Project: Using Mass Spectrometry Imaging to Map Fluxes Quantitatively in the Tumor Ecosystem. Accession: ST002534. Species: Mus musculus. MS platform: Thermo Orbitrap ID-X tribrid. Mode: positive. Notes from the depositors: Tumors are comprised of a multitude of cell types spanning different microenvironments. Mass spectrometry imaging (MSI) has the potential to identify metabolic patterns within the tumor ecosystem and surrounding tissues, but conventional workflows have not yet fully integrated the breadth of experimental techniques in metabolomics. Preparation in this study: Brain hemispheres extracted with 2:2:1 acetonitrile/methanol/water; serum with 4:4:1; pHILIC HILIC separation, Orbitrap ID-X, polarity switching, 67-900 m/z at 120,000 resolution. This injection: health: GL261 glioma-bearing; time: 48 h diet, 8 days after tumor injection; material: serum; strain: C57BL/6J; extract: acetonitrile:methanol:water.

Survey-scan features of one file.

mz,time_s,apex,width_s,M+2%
173.128,474,4.9e3,20,-
132.077,476,5.1e4,22,-
376.890,476,8.7e3,49,-
146.984,476,7.2e3,50,-
148.087,476,6.1e3,107,-
121.065,476,5.0e3,20,-
242.223,476,4.9e3,26,-
276.930,478,4.5e4,62,-
161.128,478,2.1e4,13,-
160.097,478,2.1e4,156,-
298.912,478,1.5e4,44,-
220.935,480,6.7e4,49,-
340.884,480,1.8e4,15,-
280.902,480,1.4e4,53,-
236.909,480,8.4e3,40,-
204.913,480,8.1e3,9,-
182.154,480,6.4e3,99,-
454.347,480,5.2e3,22,-
164.921,483,1.0e5,13,-
198.944,483,2.1e4,13,-
180.894,483,1.5e4,15,-
184.064,483,1.1e4,11,-
354.026,483,1.0e4,11,-
93.070,483,1.0e4,296,-
209.103,483,8.7e3,75,-
240.142,483,8.1e3,132,-
318.893,483,7.7e3,9,-
206.140,483,7.4e3,33,-
226.122,483,6.1e3,15,-
318.191,483,5.9e3,22,-
278.175,483,4.9e3,39,-
262.888,485,8.2e4,9,-
70.065,485,6.8e4,18,-
176.962,485,4.1e4,15,-
220.916,485,2.0e4,11,-
278.862,485,1.9e4,9,-
158.913,485,1.9e4,11,-
382.837,485,1.8e4,9,-
284.870,485,1.7e4,11,-
144.979,485,1.3e4,24,-
